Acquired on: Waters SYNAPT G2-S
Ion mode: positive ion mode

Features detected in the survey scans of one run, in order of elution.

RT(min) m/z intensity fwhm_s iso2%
8.23 492.258 5.6e3 26 -
8.23 708.361 3.7e3 30 -
8.23 726.358 3.1e3 90 -
8.23 814.390 3.1e3 30 -
8.23 608.301 2.8e3 56 -
8.23 649.335 2.5e3 26 -
8.23 710.344 2.4e3 55 -
8.23 590.308 2.4e3 34 -
8.23 690.332 2.1e3 25 -
8.23 696.345 2.1e3 26 -
8.23 775.355 2.0e3 34 -
8.29 736.361 7.6e3 21 -
8.29 637.320 4.4e3 35 -
8.29 653.317 4.2e3 51 -
8.29 848.769 3.8e3 17 -
8.29 690.354 3.6e3 30 -
8.29 631.333 3.2e3 17 -
8.29 733.360 3.0e3 68 -
8.29 768.366 2.7e3 39 -
8.29 800.375 2.5e3 68 -
8.29 683.331 2.4e3 51 -
8.29 787.357 2.2e3 26 -
8.29 731.377 2.0e3 21 -
8.29 660.304 1.9e3 22 -
8.37 727.367 4.9e3 60 -
8.37 656.322 4.6e3 30 -
8.37 836.384 3.4e3 34 -
8.37 641.333 3.3e3 60 -
8.37 766.369 3.1e3 42 -
8.37 761.366 3.1e3 34 -
8.37 700.341 3.1e3 47 -
8.37 796.382 2.9e3 51 -
8.37 773.364 2.6e3 56 -
8.37 612.295 2.6e3 39 -
8.37 820.389 2.5e3 56 -
8.44 654.321 5.9e3 26 -
8.44 784.389 5.8e3 30 -
8.44 545.271 3.9e3 16 -
8.44 833.407 3.0e3 42 -
8.44 743.356 2.6e3 42 -
8.44 787.380 2.5e3 60 -
8.44 669.339 2.3e3 34 -
8.44 803.360 1.8e3 30 -
8.50 827.344 5.4e3 47 -
8.50 707.347 4.3e3 77 -
8.50 673.349 3.9e3 51 -
8.50 817.402 3.9e3 39 -
8.50 834.326 3.1e3 16 -
8.50 694.343 2.8e3 34 -
8.50 745.361 2.8e3 42 -
8.50 810.391 2.8e3 21 -
8.50 753.376 2.5e3 60 -
8.50 834.894 2.4e3 16 -
8.50 716.346 2.0e3 44 -
8.50 767.363 1.8e3 46 -
8.58 672.361 6.5e3 25 -
8.58 748.368 4.8e3 39 -
8.58 826.938 4.7e3 39 -
8.58 794.364 4.3e3 30 -
8.58 821.388 4.1e3 68 -
8.58 784.371 3.6e3 30 -
8.58 701.359 3.0e3 56 -
8.58 697.337 2.7e3 106 -
8.58 674.322 2.5e3 30 -
8.58 640.319 2.3e3 39 -
8.58 752.353 2.2e3 30 -
8.58 824.371 2.2e3 42 -
8.58 140.068 1.8e3 55 -
8.64 680.320 2.4e3 56 -
8.64 705.345 1.8e3 30 -
8.64 833.910 1.7e3 26 -
8.73 751.371 3.7e3 42 -
8.73 830.398 3.5e3 65 -
8.73 772.375 3.5e3 34 -
8.73 671.339 3.0e3 21 -
8.73 691.332 2.6e3 30 -
8.73 796.370 2.3e3 17 -
8.73 624.308 2.3e3 30 -
8.73 627.310 2.2e3 30 -
8.73 753.386 2.1e3 26 -
8.79 826.409 5.6e3 86 -
8.79 726.339 4.0e3 39 -
8.79 844.404 3.1e3 39 -
8.79 229.141 3.0e3 21 -
8.79 779.173 2.8e3 44 -
8.79 826.739 2.8e3 37 -
8.79 662.329 2.8e3 21 -
8.79 848.412 2.6e3 30 -
8.79 835.418 2.4e3 39 -
8.79 746.379 2.4e3 37 -
8.79 849.386 2.3e3 68 -
8.79 755.395 2.0e3 25 -
8.87 794.397 5.3e3 42 -
8.87 720.354 5.0e3 65 -
8.87 629.330 4.6e3 30 -
8.87 713.357 3.4e3 60 -
8.87 788.387 3.3e3 60 -
8.87 722.356 3.2e3 26 -
8.87 733.371 3.0e3 39 -
8.87 769.711 3.0e3 16 -
